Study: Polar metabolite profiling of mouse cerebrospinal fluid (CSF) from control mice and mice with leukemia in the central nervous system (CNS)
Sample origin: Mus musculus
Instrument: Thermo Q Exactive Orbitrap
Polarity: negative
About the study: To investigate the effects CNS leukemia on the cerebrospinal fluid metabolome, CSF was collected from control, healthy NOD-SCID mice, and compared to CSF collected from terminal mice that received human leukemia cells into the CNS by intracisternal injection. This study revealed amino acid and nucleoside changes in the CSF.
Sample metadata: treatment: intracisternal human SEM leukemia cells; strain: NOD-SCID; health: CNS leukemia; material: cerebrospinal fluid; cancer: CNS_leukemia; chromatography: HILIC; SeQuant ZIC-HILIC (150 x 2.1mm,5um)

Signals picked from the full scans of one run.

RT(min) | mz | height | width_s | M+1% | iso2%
3.25 | 197.987 | 5.3e7 | 19 | 7 | 5
3.28 | 149.998 | 8.3e6 | 88 | - | -
3.28 | 117.056 | 7.6e6 | 27 | - | -
3.38 | 94.981 | 7.0e6 | 13 | - | -
3.44 | 135.030 | 1.7e7 | 16 | 4 | -
3.44 | 89.024 | 9.6e6 | 11 | - | -
3.44 | 117.019 | 9.5e6 | 14 | - | -
3.44 | 161.009 | 6.7e6 | 13 | - | -
3.46 | 381.970 | 2.3e7 | 25 | 15 | 8
3.46 | 459.913 | 1.4e7 | 32 | - | -
3.46 | 170.010 | 7.0e6 | 6 | - | -
3.46 | 94.981 | 6.9e6 | 16 | - | -
3.48 | 460.905 | 1.4e7 | 34 | 17 | 7
3.49 | 166.999 | 7.9e6 | 21 | 9 | -
3.52 | 458.910 | 8.5e7 | 33 | - | -
3.52 | 410.961 | 3.2e7 | 14 | 17 | -
3.52 | 365.975 | 2.2e7 | 27 | 13 | 9
3.52 | 124.991 | 1.5e7 | 14 | - | -
3.52 | 110.991 | 8.3e6 | 11 | - | -
3.54 | 126.968 | 8.3e6 | 14 | - | -
3.62 | 110.991 | 1.1e7 | 6 | - | -
3.69 | 520.964 | 1.3e7 | 15 | - | -
3.70 | 123.056 | 6.8e6 | 38 | - | -
3.73 | 426.938 | 4.7e8 | 35 | 16 | 13
3.73 | 338.958 | 1.8e7 | 35 | - | -
3.73 | 110.991 | 1.7e7 | 6 | - | -
3.73 | 101.024 | 1.5e7 | 6 | - | -
3.73 | 111.009 | 1.4e7 | 5 | - | -
3.75 | 73.029 | 6.7e6 | 8 | - | -
3.78 | 101.024 | 2.4e7 | 5 | - | -
3.78 | 292.965 | 2.2e7 | 43 | - | -
3.81 | 129.019 | 2.0e8 | 13 | 5 | -
3.81 | 111.009 | 2.7e7 | 13 | - | -
3.81 | 186.957 | 8.5e6 | 59 | - | -
3.83 | 184.961 | 9.6e7 | 59 | 6 | -
3.83 | 99.009 | 2.3e7 | 8 | 5 | -
3.83 | 126.968 | 1.4e7 | 49 | 6 | -
3.85 | 382.948 | 8.9e6 | 52 | - | -
3.86 | 154.963 | 3.9e7 | 59 | - | -
3.86 | 124.994 | 9.0e6 | 14 | - | -
3.89 | 139.989 | 7.5e6 | 11 | - | -
3.91 | 228.951 | 2.5e7 | 29 | - | -
3.94 | 110.991 | 2.9e7 | 13 | - | -
3.94 | 117.019 | 1.4e7 | 13 | - | -
3.97 | 153.992 | 7.0e6 | 11 | - | -
4.04 | 110.991 | 3.7e7 | 6 | - | -
4.04 | 153.993 | 9.7e6 | 8 | - | -
4.07 | 822.914 | 1.4e7 | 54 | - | -
4.07 | 139.989 | 1.4e7 | 11 | - | -
4.12 | 153.992 | 8.6e6 | 5 | - | -
4.15 | 153.991 | 7.0e6 | 6 | - | -
4.18 | 124.994 | 1.3e7 | 113 | - | -
4.20 | 122.991 | 5.9e7 | 32 | - | -
4.23 | 110.991 | 4.0e7 | 6 | - | -
4.23 | 107.991 | 1.5e7 | 38 | - | -
4.26 | 229.959 | 8.0e6 | 128 | - | -
4.28 | 123.999 | 6.8e6 | 30 | - | -
4.31 | 138.020 | 2.2e7 | 30 | - | -
4.31 | 107.991 | 1.7e7 | 92 | - | -
4.33 | 110.991 | 4.8e7 | 6 | - | -
4.39 | 152.989 | 2.4e8 | 119 | - | -
4.39 | 122.991 | 6.2e7 | 11 | - | -
4.39 | 135.986 | 6.8e6 | 98 | - | -
4.41 | 153.993 | 9.0e6 | 19 | - | -
4.44 | 154.985 | 1.2e7 | 122 | - | -
4.47 | 110.991 | 4.8e7 | 21 | 6 | -
4.49 | 257.993 | 1.3e7 | 31 | - | -
4.52 | 211.025 | 7.5e6 | 11 | - | -
4.55 | 257.995 | 1.8e7 | 45 | - | -
4.60 | 122.991 | 6.3e7 | 17 | - | -
4.60 | 139.989 | 2.2e7 | 13 | - | -
4.63 | 153.992 | 1.0e7 | 11 | - | -
4.63 | 244.973 | 7.9e6 | 97 | - | -
4.68 | 129.019 | 7.2e6 | 16 | - | -
4.70 | 230.981 | 8.4e6 | 54 | - | -
4.76 | 217.987 | 7.9e6 | 94 | - | -
4.78 | 258.000 | 7.1e6 | 22 | - | -
4.78 | 204.979 | 7.0e6 | 97 | - | -
4.86 | 274.980 | 9.1e6 | 95 | - | -
4.89 | 153.992 | 8.3e6 | 11 | - | -
4.94 | 106.996 | 1.2e7 | 113 | - | -
4.94 | 257.963 | 8.7e6 | 34 | - | -
4.94 | 203.995 | 8.1e6 | 103 | - | -
4.97 | 200.018 | 2.4e7 | 108 | - | -
4.99 | 205.987 | 1.4e7 | 101 | - | -
4.99 | 245.982 | 6.9e6 | 30 | - | -
5.02 | 138.986 | 3.9e8 | 111 | - | -
5.02 | 122.991 | 6.7e7 | 29 | - | -
5.02 | 110.991 | 5.0e7 | 30 | - | -
5.02 | 233.982 | 1.4e7 | 43 | - | -
5.02 | 216.979 | 8.4e6 | 100 | - | -
5.02 | 185.969 | 8.2e6 | 114 | - | -
5.05 | 260.981 | 3.7e7 | 107 | - | -
5.05 | 139.989 | 2.4e7 | 13 | - | -
5.05 | 213.992 | 1.9e7 | 101 | - | -
5.07 | 308.991 | 1.2e7 | 93 | - | -
5.09 | 258.985 | 3.8e8 | 110 | - | -
5.10 | 273.976 | 5.6e7 | 109 | - | -
5.10 | 277.975 | 7.4e6 | 72 | - | -
5.13 | 198.990 | 2.3e7 | 75 | - | -
5.13 | 153.992 | 9.5e6 | 13 | - | -
5.15 | 232.974 | 2.1e7 | 105 | - | -
5.15 | 89.024 | 8.1e7 | 17 | - | -
5.15 | 231.990 | 2.8e7 | 103 | - | -
5.15 | 257.967 | 2.2e7 | 103 | - | -
5.15 | 123.999 | 1.1e7 | 94 | - | -
5.15 | 791.000 | 6.7e6 | 8 | - | -
5.18 | 350.976 | 3.8e8 | 108 | - | -
5.18 | 257.971 | 1.8e7 | 32 | - | -
5.21 | 257.982 | 2.8e9 | 109 | - | -
5.21 | 91.040 | 4.2e8 | 16 | - | -
5.21 | 196.979 | 2.9e8 | 29 | - | -
5.21 | 183.087 | 5.4e7 | 17 | - | -
5.21 | 303.975 | 4.7e7 | 108 | - | -
5.21 | 71.014 | 1.7e7 | 22 | - | -
5.21 | 199.983 | 1.2e7 | 87 | - | -
5.21 | 352.981 | 7.1e6 | 40 | - | -
5.23 | 259.984 | 3.0e8 | 110 | - | -
5.23 | 259.977 | 2.6e8 | 109 | - | -
5.23 | 197.987 | 2.5e8 | 95 | - | -
5.23 | 139.989 | 2.8e7 | 6 | - | -
5.23 | 227.005 | 1.8e7 | 108 | - | -
5.23 | 242.982 | 1.8e7 | 100 | - | -
5.23 | 172.023 | 1.1e7 | 97 | - | -
5.23 | 153.992 | 8.6e6 | 16 | - | -
5.23 | 201.992 | 7.6e6 | 22 | - | -
5.23 | 304.978 | 7.6e6 | 89 | 28 | -
5.23 | 191.073 | 7.1e6 | 16 | - | -
5.25 | 229.987 | 2.8e8 | 109 | 13 | -
5.26 | 169.992 | 2.5e8 | 95 | - | -
5.26 | 275.980 | 6.3e7 | 108 | - | -
5.26 | 351.979 | 5.3e7 | 109 | - | -
5.26 | 197.977 | 2.7e7 | 24 | - | -
5.26 | 92.043 | 1.4e7 | 22 | - | -
5.26 | 197.982 | 8.1e6 | 16 | - | -
5.29 | 174.984 | 4.4e7 | 24 | 21 | -
5.29 | 197.481 | 3.9e7 | 25 | - | -
5.29 | 87.883 | 1.9e7 | 76 | - | -
5.29 | 170.995 | 1.9e7 | 70 | - | -
5.29 | 151.981 | 7.4e6 | 113 | - | -
5.31 | 261.981 | 3.0e7 | 107 | - | -
5.31 | 231.983 | 2.7e7 | 104 | - | -
5.31 | 140.982 | 1.9e7 | 106 | - | -
5.31 | 171.988 | 1.3e7 | 70 | - | -
5.34 | 122.991 | 6.0e7 | 8 | - | -
5.34 | 352.971 | 3.5e7 | 109 | - | -
5.39 | 110.991 | 4.4e7 | 11 | - | -
5.39 | 153.992 | 8.5e6 | 16 | - | -
5.39 | 306.967 | 6.4e6 | 54 | - | -
5.42 | 147.030 | 1.9e7 | 17 | - | -
5.44 | 270.998 | 6.7e6 | 11 | - | -
5.47 | 260.987 | 2.8e7 | 103 | - | -
5.47 | 153.993 | 7.3e6 | 10 | - | -
5.47 | 258.000 | 6.6e6 | 8 | - | -
5.50 | 155.000 | 3.6e7 | 113 | - | -
5.50 | 321.985 | 1.1e7 | 48 | - | -
5.52 | 153.997 | 5.7e8 | 114 | - | -
5.52 | 308.981 | 6.6e7 | 109 | - | -
5.52 | 122.991 | 5.9e7 | 25 | - | -
5.52 | 155.993 | 2.8e7 | 108 | - | -
5.52 | 353.975 | 7.3e6 | 35 | - | -
5.54 | 260.993 | 3.4e7 | 101 | - | -
5.55 | 138.020 | 3.0e7 | 81 | - | -
5.58 | 394.966 | 4.3e9 | 125 | 16 | 8
5.58 | 306.986 | 7.2e8 | 109 | 12 | -
5.58 | 276.988 | 3.8e7 | 94 | - | -
5.58 | 87.885 | 3.1e7 | 81 | - | -
5.58 | 794.939 | 2.2e7 | 89 | - | -
5.58 | 199.010 | 1.6e7 | 113 | - | -
5.58 | 277.996 | 8.5e6 | 51 | - | -
5.58 | 153.992 | 8.4e6 | 13 | - | -
5.58 | 98.743 | 7.5e6 | 125 | - | -
5.58 | 394.757 | 6.9e6 | 5 | - | -
5.60 | 792.940 | 1.8e8 | 82 | - | -
5.63 | 790.942 | 8.0e8 | 92 | 35 | -
5.63 | 793.942 | 5.9e7 | 90 | - | -
5.63 | 394.993 | 2.7e7 | 117 | - | -
5.63 | 394.987 | 1.9e7 | 106 | - | -
5.65 | 398.968 | 7.3e6 | 97 | - | -
5.66 | 87.996 | 8.7e6 | 87 | - | -
5.68 | 301.011 | 1.1e7 | 102 | - | -
5.68 | 398.956 | 9.9e6 | 33 | - | -
5.68 | 395.000 | 9.6e6 | 95 | - | -
5.71 | 394.945 | 2.7e7 | 98 | - | -
5.71 | 139.989 | 2.2e7 | 22 | - | -
5.71 | 309.985 | 9.3e6 | 104 | - | -
5.71 | 153.992 | 6.5e6 | 11 | - | -
5.71 | 215.995 | 6.5e6 | 100 | - | -
5.73 | 293.052 | 1.1e7 | 14 | 15 | -
5.73 | 228.013 | 2.7e7 | 14 | - | -
5.73 | 269.039 | 9.8e6 | 40 | 22 | -
5.73 | 272.003 | 9.6e6 | 17 | - | -
5.73 | 142.015 | 7.7e6 | 11 | - | -
5.76 | 305.052 | 8.8e6 | 92 | - | -
5.87 | 91.040 | 1.5e8 | 22 | - | -
5.87 | 71.014 | 1.2e7 | 24 | - | -
5.89 | 117.037 | 6.7e6 | 22 | - | -
5.97 | 89.024 | 4.5e8 | 11 | - | -
5.97 | 812.923 | 9.7e6 | 6 | - | -
5.97 | 426.938 | 7.0e6 | 3 | - | -
5.97 | 416.947 | 6.4e6 | 3 | - | -
6.00 | 105.019 | 9.2e6 | 19 | - | -
6.03 | 129.019 | 8.3e6 | 27 | - | -
6.03 | 137.105 | 7.8e6 | 21 | - | -
6.13 | 275.013 | 3.4e7 | 44 | - | -
6.13 | 363.997 | 8.0e6 | 43 | - | -
6.18 | 362.993 | 5.4e7 | 44 | - | -
6.18 | 758.971 | 1.7e7 | 49 | - | -
6.37 | 129.019 | 7.2e6 | 17 | - | -
6.42 | 89.024 | 5.3e8 | 27 | - | -
6.47 | 105.019 | 9.0e6 | 11 | - | -
6.50 | 89.024 | 5.6e8 | 16 | - | -
6.50 | 145.014 | 8.4e6 | 73 | - | -
6.53 | 90.028 | 1.9e7 | 49 | - | -
6.61 | 135.030 | 1.4e7 | 60 | - | -
6.61 | 105.019 | 9.5e6 | 11 | - | -
6.63 | 187.042 | 1.6e8 | 27 | 6 | 2
6.63 | 186.046 | 3.9e7 | 27 | - | -
6.63 | 583.016 | 7.8e6 | 24 | 23 | -
6.66 | 129.019 | 6.7e6 | 8 | - | -
6.69 | 223.082 | 9.0e6 | 17 | 9 | -
6.74 | 89.024 | 4.7e8 | 11 | - | -
6.74 | 261.042 | 1.8e7 | 27 | 9 | -
6.76 | 129.019 | 7.9e6 | 6 | - | -
6.82 | 163.025 | 9.4e6 | 24 | 7 | -
6.90 | 147.030 | 6.7e6 | 30 | - | -
6.92 | 105.019 | 9.5e6 | 8 | - | -
6.95 | 306.986 | 8.6e7 | 3 | 13 | 9
6.95 | 790.942 | 6.7e7 | 6 | 32 | 22
6.95 | 257.982 | 5.2e7 | 3 | 13 | 19
6.95 | 397.964 | 1.3e7 | 3 | 12 | -
6.95 | 350.976 | 8.2e6 | 3 | 14 | -
6.95 | 426.938 | 7.0e6 | 3 | 18 | 13
6.95 | 394.992 | 6.8e6 | 3 | 17 | -
7.14 | 163.025 | 2.7e7 | 11 | - | -
7.16 | 129.019 | 1.6e7 | 21 | - | -
7.18 | 307.048 | 7.2e6 | 8 | 12 | -
7.19 | 335.043 | 2.5e7 | 5 | 11 | 6
7.21 | 327.057 | 6.4e6 | 5 | 11 | -
7.22 | 323.062 | 1.3e7 | 20 | 11 | -
7.22 | 301.057 | 9.7e6 | 8 | 13 | -
7.22 | 119.035 | 9.0e6 | 5 | - | -
7.24 | 364.992 | 7.9e8 | 6 | 15 | 8
7.24 | 173.009 | 2.0e8 | 27 | 6 | -
7.24 | 89.024 | 1.4e8 | 10 | - | -
7.24 | 75.009 | 7.9e7 | 5 | - | -
7.24 | 128.035 | 2.3e7 | 11 | 6 | -
7.24 | 321.001 | 2.2e7 | 7 | 11 | 10
7.24 | 520.964 | 1.6e7 | 6 | 21 | 14
7.24 | 377.037 | 1.5e7 | 5 | 14 | -
7.24 | 111.009 | 1.4e7 | 29 | 7 | -
7.24 | 165.997 | 8.3e6 | 8 | - | -
7.24 | 146.046 | 8.1e6 | 13 | - | -
7.24 | 120.999 | 7.7e6 | 8 | - | -
7.26 | 235.046 | 2.8e7 | 11 | - | -
7.27 | 124.991 | 1.9e8 | 8 | - | -
7.27 | 203.020 | 2.8e7 | 17 | 8 | -
7.27 | 172.025 | 2.3e7 | 8 | - | -
7.27 | 142.999 | 1.3e7 | 11 | - | -
7.27 | 207.051 | 1.3e7 | 13 | - | -
7.27 | 317.019 | 1.2e7 | 5 | 11 | -
7.27 | 189.041 | 8.5e6 | 13 | - | -
7.27 | 187.025 | 7.8e6 | 21 | - | -
7.29 | 75.009 | 3.5e8 | 8 | 2 | 1
7.29 | 335.062 | 1.3e8 | 15 | - | -
7.29 | 192.051 | 3.6e7 | 11 | 7 | -
7.29 | 159.011 | 3.2e7 | 6 | - | -
7.29 | 217.035 | 2.9e7 | 14 | 10 | -
7.29 | 101.024 | 2.3e7 | 16 | - | -
7.29 | 285.025 | 1.8e7 | 9 | 13 | -
7.29 | 289.057 | 1.7e7 | 13 | 11 | -
7.29 | 231.051 | 1.4e7 | 21 | 12 | -
7.29 | 193.035 | 1.3e7 | 17 | - | -
7.29 | 154.015 | 1.2e7 | 13 | - | -
7.29 | 331.068 | 1.0e7 | 16 | 15 | -
7.29 | 365.036 | 8.1e6 | 6 | 17 | -
7.29 | 126.987 | 7.9e6 | 6 | - | -
7.29 | 211.025 | 7.5e6 | 13 | - | -
7.29 | 158.014 | 7.5e6 | 6 | - | -
7.29 | 127.004 | 6.6e6 | 16 | - | -
7.31 | 359.063 | 1.2e7 | 13 | 17 | 10
7.32 | 331.012 | 2.2e7 | 6 | 10 | -
7.32 | 245.030 | 9.1e6 | 16 | 10 | -
7.32 | 333.028 | 7.1e6 | 6 | 14 | 9
7.35 | 161.009 | 1.3e8 | 9 | 5 | 1
7.35 | 99.009 | 5.4e7 | 11 | 4 | -
7.35 | 336.066 | 1.6e7 | 16 | - | -
7.35 | 274.000 | 7.4e6 | 13 | 13 | -
7.37 | 263.041 | 1.5e7 | 16 | 14 | -
7.37 | 233.030 | 3.1e7 | 11 | 10 | -
7.37 | 361.023 | 1.6e7 | 8 | - | -
7.37 | 307.067 | 1.1e7 | 16 | - | -
7.37 | 71.014 | 7.8e6 | 17 | - | -
7.37 | 177.041 | 6.7e6 | 75 | - | -
7.40 | 115.004 | 1.2e8 | 11 | 4 | -
7.40 | 105.019 | 1.8e7 | 25 | - | -
7.40 | 166.072 | 6.8e6 | 13 | - | -
7.43 | 191.020 | 1.5e8 | 11 | 7 | 2
7.43 | 129.019 | 1.1e8 | 11 | 5 | -
7.43 | 180.088 | 6.4e7 | 14 | 7 | -
7.43 | 391.033 | 1.5e7 | 6 | 11 | -
7.43 | 383.048 | 8.7e6 | 8 | - | -
7.45 | 100.040 | 8.8e6 | 51 | - | -
7.47 | 394.966 | 1.1e9 | 3 | 17 | 9
7.47 | 257.982 | 2.0e8 | 3 | 14 | 18
7.47 | 306.986 | 1.5e8 | 3 | 12 | 8
7.47 | 350.976 | 3.4e7 | 3 | 14 | 8
7.47 | 520.964 | 2.1e7 | 3 | 18 | -
7.47 | 229.987 | 1.2e7 | 3 | - | -
7.47 | 586.993 | 9.3e6 | 3 | 26 | -
7.47 | 260.993 | 7.1e6 | 4 | - | -
7.47 | 426.938 | 7.0e6 | 5 | - | -
7.47 | 276.988 | 6.6e6 | 3 | - | -
7.48 | 241.141 | 8.7e6 | 11 | - | -
7.50 | 303.036 | 1.9e7 | 13 | - | -
7.50 | 349.078 | 8.8e6 | 21 | - | -
7.51 | 120.067 | 3.4e8 | 19 | - | -
7.51 | 261.062 | 1.2e8 | 13 | - | -
7.51 | 275.041 | 2.8e7 | 12 | 13 | 3
7.51 | 265.057 | 1.3e7 | 12 | - | -
7.51 | 70.030 | 1.3e7 | 17 | - | -
7.51 | 215.020 | 1.2e7 | 16 | 9 | -
7.51 | 213.041 | 7.2e6 | 13 | 13 | -
7.53 | 105.019 | 6.7e7 | 6 | - | -
7.53 | 171.030 | 2.1e7 | 16 | 8 | -
7.53 | 182.046 | 1.6e7 | 13 | - | -
7.53 | 121.070 | 1.5e7 | 19 | - | -
7.56 | 293.052 | 1.9e8 | 13 | 11 | 2
7.56 | 262.065 | 1.4e7 | 13 | - | -
7.56 | 319.068 | 7.8e6 | 21 | - | -
7.58 | 563.108 | 6.9e6 | 15 | - | -
7.61 | 375.075 | 1.5e7 | 11 | 13 | -
7.64 | 253.002 | 2.1e7 | 12 | 6 | 2
7.64 | 407.065 | 1.5e7 | 29 | - | -
7.66 | 106.023 | 3.5e7 | 10 | - | -
7.69 | 219.032 | 3.2e8 | 27 | 6 | -
7.69 | 218.036 | 8.2e7 | 25 | - | -
7.69 | 91.040 | 1.7e7 | 19 | - | -
7.69 | 107.024 | 9.0e6 | 24 | - | -
7.72 | 105.023 | 6.5e6 | 19 | - | -
7.74 | 130.015 | 2.4e7 | 6 | - | -
7.80 | 105.024 | 6.4e6 | 6 | - | -
7.93 | 91.040 | 1.6e7 | 25 | - | -
7.98 | 257.030 | 1.4e7 | 17 | 12 | -
7.98 | 215.020 | 1.4e7 | 24 | 10 | -
7.98 | 305.033 | 1.1e7 | 19 | 10 | 3
8.03 | 304.049 | 9.2e6 | 13 | - | -
8.03 | 130.015 | 6.8e7 | 36 | 4 | -
8.03 | 248.046 | 1.2e7 | 7 | - | -
8.06 | 190.036 | 8.9e7 | 40 | - | -
8.06 | 135.030 | 5.7e7 | 14 | - | -
8.06 | 249.042 | 4.6e7 | 8 | 7 | -
8.06 | 88.004 | 2.7e7 | 21 | 3 | -
8.06 | 323.062 | 1.6e7 | 26 | 13 | -
8.06 | 279.053 | 7.3e6 | 7 | 8 | -
8.11 | 277.037 | 8.0e7 | 8 | 9 | 2
8.11 | 276.041 | 2.1e7 | 7 | - | -
8.11 | 363.038 | 7.8e6 | 13 | 13 | -
8.11 | 362.054 | 7.6e6 | 18 | - | -
8.11 | 465.070 | 6.6e6 | 11 | 17 | -
8.14 | 163.025 | 3.0e8 | 6 | - | -
8.14 | 192.052 | 7.9e6 | 13 | 10 | -
8.17 | 94.981 | 7.0e6 | 60 | - | -
8.21 | 335.043 | 5.1e8 | 16 | 11 | 3
8.21 | 334.047 | 1.3e8 | 17 | - | -
8.21 | 291.053 | 6.8e6 | 16 | 12 | -
8.22 | 369.014 | 1.1e7 | 21 | - | -
8.27 | 153.031 | 1.0e7 | 35 | 9 | -
8.29 | 257.982 | 1.0e7 | 3 | 12 | -
8.30 | 133.014 | 8.0e6 | 24 | - | -
8.32 | 154.015 | 5.6e7 | 36 | - | -
8.32 | 88.004 | 2.6e7 | 10 | - | -
8.34 | 222.062 | 2.0e7 | 9 | 7 | -
8.37 | 394.966 | 1.8e8 | 3 | 17 | 8
8.37 | 306.986 | 1.6e7 | 3 | 11 | 9
8.38 | 154.999 | 8.4e6 | 32 | - | -
8.43 | 173.009 | 1.7e7 | 32 | - | -
8.43 | 202.055 | 8.1e6 | 11 | 15 | -
8.43 | 201.041 | 7.0e6 | 17 | - | -
8.46 | 201.052 | 1.1e8 | 11 | - | -
8.46 | 365.084 | 1.4e7 | 10 | - | -
8.48 | 167.021 | 8.0e6 | 11 | - | -
8.51 | 337.059 | 4.5e7 | 25 | 12 | 3
8.51 | 336.062 | 1.2e7 | 23 | - | -
8.54 | 135.024 | 1.8e7 | 8 | - | -
8.54 | 308.067 | 1.3e7 | 14 | - | -
8.54 | 163.017 | 1.0e7 | 6 | - | -
8.54 | 117.019 | 8.3e6 | 6 | - | -
8.54 | 163.031 | 7.0e6 | 16 | - | -
8.56 | 309.064 | 5.4e7 | 14 | 12 | 3
8.56 | 299.062 | 1.9e7 | 10 | - | -
8.56 | 329.073 | 1.5e7 | 8 | 16 | -
8.56 | 163.025 | 1.4e9 | 16 | 6 | -
8.56 | 165.040 | 3.4e8 | 13 | 6 | 1
8.56 | 103.004 | 3.1e8 | 10 | 3 | 1
8.56 | 327.057 | 6.4e7 | 12 | 10 | -
8.56 | 135.025 | 1.5e7 | 11 | - | -
8.56 | 459.045 | 9.5e6 | 9 | - | -
8.56 | 487.040 | 9.1e6 | 11 | 17 | -
8.56 | 323.008 | 7.5e6 | 10 | 18 | 2
